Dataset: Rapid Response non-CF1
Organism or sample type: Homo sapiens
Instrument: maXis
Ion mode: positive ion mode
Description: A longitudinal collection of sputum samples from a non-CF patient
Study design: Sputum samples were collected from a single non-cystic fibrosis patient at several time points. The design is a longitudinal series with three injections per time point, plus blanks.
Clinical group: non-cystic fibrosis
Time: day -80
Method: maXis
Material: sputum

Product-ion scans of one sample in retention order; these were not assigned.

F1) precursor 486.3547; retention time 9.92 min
486.3557 100
375.2306 29
374.2289 65
272.2968 9
262.1021 16
237.1390 6
223.1182 5
212.1309 8
209.0827 7
196.0629 5
177.1076 6
147.1143 5
134.0921 6
121.1015 5

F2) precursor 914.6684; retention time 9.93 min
911.6429 12
853.6834 12
490.3661 13
487.3591 64
486.3564 100
464.3757 12
451.2976 13
421.2433 13
377.2355 16
355.0844 14
313.1658 12
285.1753 14
124.0861 13
119.0821 13

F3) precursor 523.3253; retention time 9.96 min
523.3243 100
521.4073 32
513.5532 10
470.0400 11
451.3013 30
310.2335 10
291.2683 12
269.1998 10
267.1539 13
255.2492 38
254.2477 64
184.0733 11
166.1025 11
155.0358 10

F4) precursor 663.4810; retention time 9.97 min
663.4730 100
661.4633 60
660.4618 33
659.5098 17
551.3417 25
508.4171 16
354.2440 16
354.2103 17
351.2125 21
318.1131 16
311.2953 17
221.1699 16
137.1295 16
109.1001 18

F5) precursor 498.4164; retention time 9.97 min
318.7858 11
272.2922 14
272.2613 12
255.2518 41
254.2476 100
244.2606 33
243.1627 12
241.2261 15
240.2299 11
230.2484 13
225.1133 10
179.1834 11
151.1472 11
123.0504 11

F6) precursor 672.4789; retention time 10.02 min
672.4802 100
670.4701 50
669.4649 70
353.1537 48
297.1004 72
294.2015 57
279.0834 98
264.8485 44
261.0719 48
251.0944 60
239.0859 46
237.0774 61
217.0859 48
129.0348 43

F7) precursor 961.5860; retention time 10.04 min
961.5842 100
616.5119 22
616.4836 20
615.4990 30
602.3674 16
338.2804 24
337.2725 19
335.2597 36
262.2338 19
203.1254 26
165.0660 15
163.1433 15
163.0584 18
138.0926 15

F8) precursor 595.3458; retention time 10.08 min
595.3449 100
593.4010 10
592.3985 14
524.3281 19
523.3207 41
481.2703 9
451.3012 11
327.3358 13
311.3169 8
310.3107 20
268.2598 9
185.1507 8
142.9379 35
133.0838 9

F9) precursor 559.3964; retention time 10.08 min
559.3970 80
557.4379 100
556.1461 10
551.5848 9
539.4669 9
359.2064 10
339.2857 9
304.1564 10
303.1532 16
245.1143 10
223.0861 9
219.8674 9
124.9360 9
111.0781 9

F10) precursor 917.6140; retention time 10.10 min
749.4262 19
731.4174 23
693.3612 29
638.3044 21
637.2993 37
583.3608 19
582.2401 29
581.2384 34
563.2272 24
528.3110 32
527.3005 100
472.2441 26
471.2387 79
415.1740 77

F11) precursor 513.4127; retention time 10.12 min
513.4118 100
511.3991 15
511.3604 6
489.7955 7
411.3403 6
283.2659 6
268.2653 13
254.2434 6
242.1093 7
227.1814 7
175.1506 9
171.0965 7
149.0960 6
142.9377 6

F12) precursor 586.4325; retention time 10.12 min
399.2676 21
253.0697 38
229.0679 19
213.0753 100
211.0615 36
195.0648 20
193.0475 20
181.0866 18
181.0510 38
167.0686 20
163.0735 23
151.0393 18
139.0735 18
121.0678 26

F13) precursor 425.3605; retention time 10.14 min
425.3621 100
417.3451 9
405.3591 8
397.0177 7
340.2601 8
312.1404 9
275.1316 10
221.0806 7
210.0924 8
167.1079 8
158.1448 9
152.1039 7
104.1034 8
81.0664 8

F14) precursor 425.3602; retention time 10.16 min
425.3585 100
370.3219 6
236.9833 6
207.0575 9
198.9855 6
184.8899 8
177.0206 7
167.0845 7
161.0956 9
139.1105 6
121.0973 8
113.1047 8
111.1157 6
110.1038 9

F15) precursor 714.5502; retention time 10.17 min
698.5413 19
577.5031 14
576.5051 13
534.4894 19
517.4783 20
516.4782 31
505.4760 13
307.1552 13
291.1688 13
280.2637 16
263.2597 37
262.2534 100
184.0726 45
131.0345 13

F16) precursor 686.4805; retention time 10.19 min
576.3376 11
513.3516 13
326.1664 30
325.1636 35
308.1473 22
307.1509 22
270.1026 11
269.1041 38
252.0933 36
251.0911 100
233.0802 40
205.0855 20
176.1450 12
79.0528 11

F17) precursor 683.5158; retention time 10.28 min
683.5156 21
325.1673 41
309.1539 30
308.1501 100
290.1338 40
288.1154 19
280.1531 27
269.1002 74
262.1453 33
251.1403 21
251.0897 60
244.1322 24
233.0789 25
223.0999 20

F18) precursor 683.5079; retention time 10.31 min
365.3019 15
325.1653 15
309.1526 41
308.1497 100
306.1252 25
290.1395 20
288.1248 15
269.1043 34
251.0922 49
244.1302 19
218.1526 15
205.0827 15
102.0774 18
101.0702 36

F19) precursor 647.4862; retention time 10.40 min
647.4850 100
645.4687 10
531.2484 8
475.2944 8
336.2188 12
335.2202 19
319.1225 8
313.2652 8
285.2636 8
284.2908 10
273.1866 8
264.2678 9
119.0847 9
110.1061 9

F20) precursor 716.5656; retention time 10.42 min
556.5246 19
555.5175 22
554.5162 35
538.5146 24
537.5079 38
536.5621 15
536.5032 100
518.4920 14
318.2996 14
300.2899 31
283.2850 16
282.2771 41
264.2663 26
184.0717 63

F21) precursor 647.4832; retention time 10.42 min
647.4857 100
645.4649 29
638.5848 9
597.4745 10
390.2263 10
366.0884 10
336.2201 14
335.2184 19
324.3207 9
301.1615 10
294.2061 11
233.1768 10
207.1035 10
205.1201 11

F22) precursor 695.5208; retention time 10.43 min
394.2224 17
348.2152 8
321.1516 16
320.1492 100
312.2983 8
303.1397 17
302.1393 21
274.1430 16
258.1461 7
256.1328 12
246.1455 14
201.1198 10
193.1102 7
87.0398 7

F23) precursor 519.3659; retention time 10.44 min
519.3649 100
407.2404 36
394.4159 5
363.1817 5
308.1064 5
295.1155 6
293.0754 5
255.1254 5
190.0617 4
187.0835 5
177.0871 5
136.0493 4
127.0626 5
109.0593 5

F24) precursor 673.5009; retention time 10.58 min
673.5022 100
501.3571 10
457.4155 9
392.2397 9
391.2428 16
335.2134 13
313.2724 11
155.1583 9
145.0676 9
142.9398 9
133.0701 9
120.0934 12
119.0831 28
57.9352 10

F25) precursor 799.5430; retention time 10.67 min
799.5435 16
797.5140 33
739.5551 19
738.5518 14
606.5542 15
604.5402 18
462.2649 18
461.2587 31
395.1419 20
293.1736 15
203.1318 18
195.0005 100
184.0703 66
146.9784 15

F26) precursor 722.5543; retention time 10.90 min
722.5520 100
679.8658 8
666.4979 11
542.4881 22
408.4349 8
408.3144 15
408.1979 8
381.2317 7
361.2652 9
312.1441 8
279.2788 7
184.0723 25
181.0988 8
120.9730 8

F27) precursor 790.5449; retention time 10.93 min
787.5288 13
723.5456 16
722.5506 44
606.5543 20
605.5521 16
604.5447 16
603.5294 24
340.2967 10
206.1036 9
185.1039 12
184.0714 100
181.0799 10
161.1387 10
89.0600 10

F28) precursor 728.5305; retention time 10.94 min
725.5639 25
666.4927 35
409.2178 36
353.1621 62
298.0991 28
297.0977 77
290.1385 32
280.0934 35
279.0844 100
261.0767 49
235.0931 34
233.0788 34
207.1027 24
184.0699 37

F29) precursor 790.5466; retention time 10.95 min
725.5516 11
723.5490 31
722.5573 31
700.5353 8
605.5358 11
603.5350 18
552.4959 10
451.2586 9
228.1503 9
185.0787 21
184.0724 100
147.0689 10
124.0887 8
101.0732 9

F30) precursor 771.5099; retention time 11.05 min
771.5025 15
769.5646 19
730.5006 15
728.4641 16
578.5225 17
577.5253 33
562.3552 15
333.6839 17
217.1373 14
195.0023 100
185.1116 16
184.0709 76
131.0345 17
95.0809 16

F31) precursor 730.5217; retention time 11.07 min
730.5215 17
728.5169 10
675.0106 11
543.4717 9
409.2279 9
354.1602 8
353.1601 11
339.2837 8
298.0934 11
297.0964 16
280.0871 13
279.0844 37
184.0723 100
124.9996 9

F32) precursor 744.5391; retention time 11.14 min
744.5328 59
742.5274 33
677.5223 16
493.3506 19
381.2224 19
270.1061 16
269.1017 35
252.0933 17
251.0892 100
233.0790 14
207.0972 21
205.0831 23
184.0718 48
161.0928 15

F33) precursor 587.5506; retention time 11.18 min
587.5491 100
584.5971 9
543.3398 12
496.5863 8
373.1558 8
335.9951 12
317.0703 9
314.2167 8
313.2736 9
261.2394 10
259.0143 9
245.2191 8
233.0227 9
201.1082 8

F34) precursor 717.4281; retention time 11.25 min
717.4213 26
655.5023 10
647.4371 9
588.5585 10
499.2898 18
498.2838 60
497.2805 100
454.9320 9
251.0996 12
229.1423 8
221.1520 8
216.9183 11
184.0712 21
138.1209 9

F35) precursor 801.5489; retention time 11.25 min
801.5466 100
799.5223 13
631.4974 10
522.3125 16
521.3085 11
338.2769 21
337.2687 21
278.1936 10
244.8578 9
195.0462 14
194.9993 30
172.0836 17
135.1235 10
124.0873 12

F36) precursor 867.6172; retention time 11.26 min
802.5522 100
801.5502 31
607.4188 14
470.3195 15
287.1959 13
258.1647 21
204.1346 18
203.1283 26
200.1218 23
175.1297 19
145.0821 17
144.0710 15
99.0786 18
87.0422 22

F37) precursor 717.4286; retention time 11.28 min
717.4340 21
655.4806 13
648.4647 13
498.2858 33
497.2776 100
476.3745 13
455.3436 14
441.2166 15
269.0397 14
218.2026 13
184.0719 20
156.1366 13
153.1282 13
86.0962 13

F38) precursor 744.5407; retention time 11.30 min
744.5401 100
742.5198 15
688.4741 13
687.4877 16
684.5120 22
385.2704 16
308.1508 16
270.1055 13
269.1016 90
262.1472 11
251.0915 51
233.0871 13
205.0825 24
184.0730 26

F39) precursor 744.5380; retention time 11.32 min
744.5339 28
687.4724 8
684.5140 10
551.5087 8
311.1127 9
308.1528 13
270.1061 9
269.1003 40
252.0972 13
251.0894 100
233.0777 9
205.0847 9
185.0727 10
184.0726 13

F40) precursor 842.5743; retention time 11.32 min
842.5717 100
840.5936 21
840.5359 23
784.2126 20
783.5570 43
782.5545 29
599.5058 44
366.1636 21
277.0698 20
200.1254 24
184.0797 31
125.1335 18
124.0894 20
87.0414 19

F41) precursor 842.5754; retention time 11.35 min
842.5758 100
783.5602 18
782.5611 29
776.6113 12
577.5079 11
481.3321 11
407.2609 14
364.1684 27
346.1608 23
282.1492 11
233.0248 13
203.1297 12
192.1526 11
99.0764 11

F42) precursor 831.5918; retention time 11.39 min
831.5939 100
828.6234 11
649.5455 12
631.4899 10
396.2049 11
308.0892 11
265.0624 13
245.2302 10
233.1064 12
221.0711 11
157.1211 11
131.0297 14
90.9760 12
86.0981 12

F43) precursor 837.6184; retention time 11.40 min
833.6105 16
770.6166 18
762.7183 18
762.6179 19
536.3673 16
521.3596 15
477.2839 22
476.2938 34
409.2212 23
365.1826 21
364.1732 68
348.8712 17
346.1627 100
117.0911 21

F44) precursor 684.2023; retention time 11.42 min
684.1952 39
445.1187 28
431.0916 38
430.0870 63
429.0855 100
373.0890 33
361.0309 26
359.0239 33
357.0648 23
355.2120 26
355.0682 92
239.0925 20
225.0703 62
225.0390 28

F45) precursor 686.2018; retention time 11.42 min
686.2070 16
684.5393 32
684.2053 29
431.0899 30
430.0901 23
429.0869 100
420.9908 16
359.0332 22
356.0683 25
355.2045 14
355.0696 24
299.0595 21
225.0724 38
225.0426 14

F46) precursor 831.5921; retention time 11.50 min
831.5938 100
828.5971 12
802.7863 11
781.6486 11
769.5689 10
702.5024 11
637.0071 11
564.3884 13
561.4266 11
475.3666 10
337.2773 10
308.0850 12
307.0747 24
236.1087 10

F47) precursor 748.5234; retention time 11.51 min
748.5302 23
709.3757 24
709.3352 11
688.5209 20
450.2726 14
321.1492 18
320.1485 100
302.1386 12
252.0963 11
251.0908 15
184.0734 40
166.1247 11
165.0597 10
147.0782 11

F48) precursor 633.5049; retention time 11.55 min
633.4999 100
631.4895 73
630.4668 24
630.3798 17
551.0054 18
514.4389 16
468.8408 16
337.2703 16
191.1042 15
190.1244 15
141.1579 17
135.0031 15
121.0645 21
87.0434 19

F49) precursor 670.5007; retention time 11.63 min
670.5001 100
558.3748 43
443.0490 12
371.1489 11
311.2858 11
291.2029 13
276.1280 11
240.1120 14
239.0904 12
234.1582 11
175.1215 12
162.9935 14
121.0624 11
73.0249 11

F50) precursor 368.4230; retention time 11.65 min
368.4231 100
326.1586 11
324.3290 32
323.2035 8
305.8737 10
263.0497 10
244.1013 6
218.1221 10
189.0755 12
184.1118 10
140.0826 14
136.1183 12
125.0578 11
82.9437 10

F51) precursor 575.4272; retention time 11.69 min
575.4273 100
573.1545 5
465.3178 5
464.3038 15
463.3025 47
425.8544 5
351.1768 6
322.2508 5
253.1759 5
239.0500 6
215.1412 5
125.0942 6
105.0648 7
77.8940 6

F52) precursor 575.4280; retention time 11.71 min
575.4283 100
573.4093 4
465.3093 4
464.3083 11
463.3015 32
412.9620 2
352.1765 4
351.1779 6
182.0627 3
182.0439 2
181.0489 5
133.0859 2
107.0897 2
101.0670 2

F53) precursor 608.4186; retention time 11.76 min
608.4240 100
605.4725 21
591.4984 15
566.5591 17
417.2514 14
348.2151 13
343.1186 14
298.0029 13
282.3175 15
273.1927 14
263.1602 13
237.1518 13
233.2435 15
132.9989 15

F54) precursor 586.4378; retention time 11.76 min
586.4330 13
530.3751 38
527.3876 12
475.3161 45
474.3111 100
418.2503 29
362.1844 17
339.1387 12
337.3071 12
306.1356 12
284.2971 12
263.1667 11
257.1581 12
237.0692 12

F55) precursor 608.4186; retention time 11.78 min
608.4208 100
606.5941 5
605.4670 6
499.4808 6
482.5099 5
447.2845 5
327.3341 5
310.3020 6
284.2598 6
282.3147 12
231.2105 6
221.1422 5
99.0783 5
87.0419 6

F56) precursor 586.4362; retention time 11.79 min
586.4339 15
532.3790 16
530.4242 11
530.3771 29
476.3202 12
475.3120 42
474.3131 100
420.2466 14
419.2496 10
418.2513 37
363.1965 14
362.1929 21
203.0862 9
121.0622 9

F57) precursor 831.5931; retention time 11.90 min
831.5968 100
829.6091 13
829.5674 13
828.0986 11
826.4691 12
768.4789 12
459.1300 14
343.1112 12
336.1654 11
267.0856 16
264.1092 11
224.8740 13
222.1162 14
151.1077 14

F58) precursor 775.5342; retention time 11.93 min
775.5334 100
773.5405 19
772.6165 15
638.4760 24
637.4968 16
467.3354 17
467.2838 14
381.2967 14
365.3086 16
342.1725 15
285.0960 14
236.1027 14
184.0700 25
86.0982 16

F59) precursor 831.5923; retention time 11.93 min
831.5935 100
397.2212 16
382.1581 14
285.0914 19
267.0907 31
265.2667 16
247.1612 13
245.1465 15
233.0854 15
221.2221 14
212.1427 15
206.8487 17
200.1255 19
145.9786 14

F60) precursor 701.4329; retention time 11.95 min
648.3784 9
647.3766 14
646.3700 16
645.3681 100
637.4741 16
633.5144 14
631.4941 9
456.2049 11
355.0730 10
184.0718 42
135.1166 9
133.0906 9
131.0712 10
86.0947 9

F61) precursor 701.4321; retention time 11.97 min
698.4700 15
697.5089 10
647.3738 14
646.3764 43
645.3701 100
633.5084 12
631.5003 18
497.2782 17
218.9256 11
216.9213 10
184.0708 23
133.0863 10
101.0693 10
87.0418 10

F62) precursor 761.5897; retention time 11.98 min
759.5787 14
758.5622 9
638.4818 10
457.2324 17
429.0922 12
371.0924 13
355.0735 10
299.0619 19
285.0289 10
233.1803 11
225.0892 10
185.0764 13
184.0731 100
124.0844 9

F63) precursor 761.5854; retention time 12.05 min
759.5737 22
457.2333 14
429.0905 13
362.0296 11
360.0263 12
359.0330 19
356.0681 14
341.0166 11
300.0609 16
299.0597 21
239.0938 22
225.0416 11
185.0799 13
184.0721 100

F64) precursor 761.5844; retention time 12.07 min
761.5880 15
758.5789 16
430.0922 14
415.0281 21
360.0330 16
356.0644 14
300.0632 18
299.0607 44
281.0489 16
239.0935 24
184.0726 100
149.0451 14
146.9812 14
87.0397 14

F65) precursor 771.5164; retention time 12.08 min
381.1506 23
337.2726 25
290.1454 20
283.0816 24
274.1825 23
267.0859 27
221.0774 30
195.0025 100
184.0752 52
168.1037 24
146.9828 22
142.0379 21
117.0882 23
109.1028 26

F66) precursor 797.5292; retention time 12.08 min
797.5280 21
793.4718 24
625.5074 20
459.3044 16
339.2896 34
337.2791 34
195.0347 16
195.0014 100
184.0707 45
149.0182 16
147.0133 16
117.0857 29
113.1323 16
83.9591 19

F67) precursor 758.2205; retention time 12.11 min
756.5449 19
429.0847 22
415.0376 25
359.0300 35
355.0675 22
301.0615 21
300.0602 18
299.0599 68
281.0490 20
239.0937 32
184.0730 100
149.0449 21
147.0651 18
146.9810 40

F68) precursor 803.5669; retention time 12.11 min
803.5669 100
800.6014 15
799.5319 15
690.6310 14
601.5268 15
599.5410 14
383.1002 17
343.1664 14
309.1829 15
264.2642 18
230.9842 15
226.9535 14
219.0810 15
194.9977 14

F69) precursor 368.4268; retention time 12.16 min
368.4297 100
353.1335 11
324.3251 27
285.0190 12
221.1491 17
213.1127 19
212.1030 15
179.0849 12
174.0111 12
165.0869 12
162.0462 14
127.0875 15
109.0993 12
106.0722 9

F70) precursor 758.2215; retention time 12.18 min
758.2179 48
756.5503 100
697.4737 40
504.1070 27
503.1072 100
431.0904 26
430.0888 30
429.0904 52
355.0700 49
300.0670 29
299.0621 70
295.0986 20
239.0923 28
184.0730 99

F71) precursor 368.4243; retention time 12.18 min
368.4222 100
330.3123 15
324.3270 44
271.1661 15
252.1620 18
176.0647 15
161.1311 21
141.9622 13
134.9963 14
133.1044 18
126.9729 14
111.1116 16
107.0816 17
60.9948 15

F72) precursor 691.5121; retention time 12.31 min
691.5072 100
689.4971 36
688.5525 12
681.5702 12
579.3782 20
577.3640 26
468.9911 13
309.2839 12
304.9190 14
257.9713 14
230.0151 14
226.9532 22
190.0201 14
87.9731 12

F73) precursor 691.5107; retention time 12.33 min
691.5126 100
689.5031 40
689.4448 13
688.5552 16
677.2510 13
579.3790 34
577.3699 23
452.2352 14
422.2819 13
331.9622 15
309.3373 13
223.0626 15
183.9079 14
158.9710 13

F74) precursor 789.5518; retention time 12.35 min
789.5488 100
786.5807 23
730.5312 6
678.4247 10
677.4182 7
356.1774 7
354.1956 6
297.0937 7
280.0886 14
279.0847 14
262.0885 6
235.1030 11
184.0717 28
183.0815 6

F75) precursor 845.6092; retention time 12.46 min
845.6093 100
843.6467 17
843.5941 7
842.6495 20
392.9554 7
297.0976 14
280.0821 10
279.0843 22
238.0676 7
236.1026 7
235.0970 8
207.1031 8
197.1054 7
109.1068 7

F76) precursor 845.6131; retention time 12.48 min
845.6132 100
843.6561 11
842.6508 9
786.5991 6
785.5970 7
466.3490 6
334.1499 6
300.9413 6
297.0971 13
280.0893 12
279.0836 16
159.8319 6
115.0798 6
107.0180 6

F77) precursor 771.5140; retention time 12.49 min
771.5170 35
769.5179 26
577.3758 15
517.4249 16
424.2860 21
251.1942 14
243.1841 15
226.9480 31
195.0010 100
184.0714 66
127.1188 18
110.0676 14
103.0716 15
83.0836 16

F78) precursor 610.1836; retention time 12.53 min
608.3798 19
416.0431 19
402.9818 20
357.0679 38
355.0716 100
302.2601 20
285.0032 63
283.3214 23
282.3149 48
239.0979 19
221.0819 29
218.9197 20
175.0010 19
149.0437 51

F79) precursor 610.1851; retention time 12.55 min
418.9948 30
357.0647 51
356.0680 50
355.0698 100
299.0594 33
285.0117 52
282.3134 41
281.0496 40
266.9971 30
240.0936 30
239.0936 30
221.0834 38
167.0555 30
149.0453 23

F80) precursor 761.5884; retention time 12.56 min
664.1537 6
639.4954 16
633.4998 18
552.5051 7
466.0995 5
341.0232 7
282.0561 6
249.0092 6
185.0738 6
184.0732 100
170.1047 7
117.0822 5
111.0593 7
101.0699 7

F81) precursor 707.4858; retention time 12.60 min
707.4940 10
640.4998 40
639.4969 100
636.5189 9
393.9432 9
325.7660 10
261.1656 10
200.9512 10
184.8745 9
184.0731 26
166.0923 9
162.9104 10
90.9765 12
81.0702 10

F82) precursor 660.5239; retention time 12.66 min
660.5206 100
546.8553 32
479.4104 30
445.3695 36
411.2427 33
377.2626 32
329.2359 31
263.9376 31
233.1739 41
226.9532 37
214.1219 34
213.1282 33
210.1179 37
177.1078 33

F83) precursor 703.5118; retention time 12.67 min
703.5112 100
639.4931 26
633.4930 13
591.3900 15
420.8695 9
339.2892 9
296.1223 7
253.0594 8
209.0833 7
184.0714 41
182.0523 7
167.0694 8
117.0951 9
66.8828 7

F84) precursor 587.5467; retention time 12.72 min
587.5452 100
536.8109 11
529.2018 10
522.9695 14
433.2380 12
365.0205 13
338.8424 16
335.2659 15
302.1490 10
246.0504 12
226.9507 11
218.9128 13
148.0058 13
147.0134 11

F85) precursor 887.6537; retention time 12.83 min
887.6556 100
820.5421 18
756.5452 16
753.5821 15
703.5342 17
703.4867 16
593.5186 15
553.2832 14
353.1648 21
339.1777 16
307.0743 15
297.0999 16
145.0837 14
97.1053 27

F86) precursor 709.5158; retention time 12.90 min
664.4670 32
663.4507 63
641.5033 24
640.4950 45
639.5031 26
608.3972 42
607.3924 100
552.3360 27
551.3309 86
510.5705 21
495.2669 30
230.9848 20
184.0750 27
107.9641 19

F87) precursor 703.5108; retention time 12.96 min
703.5086 65
701.4166 12
663.4481 30
639.4935 27
607.3918 29
577.4299 15
551.3235 28
495.2672 17
302.0236 11
286.1360 11
282.1886 12
184.0712 100
124.9978 12
87.0951 13

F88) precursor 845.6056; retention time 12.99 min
845.6055 100
612.1727 13
297.0927 35
279.0920 15
244.1666 14
186.1540 14
184.0796 15
182.0891 15
181.0970 15
180.0981 26
159.9644 15
98.0795 15
95.0284 15
80.9462 18

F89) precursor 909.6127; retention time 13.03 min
686.4320 19
685.4504 17
660.8799 13
429.1068 14
295.1245 13
283.0121 13
261.1748 15
249.1579 21
248.1700 15
247.1659 100
245.1659 13
242.2829 32
176.1177 13
124.0859 52

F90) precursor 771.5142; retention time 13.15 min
771.5085 51
769.5455 18
578.5264 26
577.5121 26
477.3496 15
385.2779 20
279.2708 18
196.0018 16
195.0021 53
184.0743 100
146.9829 19
111.0903 20
110.0698 35
109.0743 25

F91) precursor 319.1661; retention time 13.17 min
319.1659 100
303.1969 12
302.1421 12
263.1044 12
237.1102 25
218.0966 12
215.0981 15
213.1148 31
176.0860 13
174.0631 20
147.0761 11
107.0586 20
95.0675 13
84.0393 12

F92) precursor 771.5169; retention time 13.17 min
709.5035 13
630.4930 14
627.5316 29
577.5093 12
385.2735 19
239.2781 14
226.9522 13
195.0023 100
185.0749 15
184.0734 100
164.0071 15
120.9619 17
110.0727 14
109.0749 17

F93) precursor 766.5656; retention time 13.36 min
763.6002 10
762.5955 8
627.5300 12
599.5035 7
578.5155 10
577.5201 22
478.3376 11
277.8988 9
265.2675 7
226.9780 9
212.1260 7
185.0790 10
184.0717 100
53.0480 7
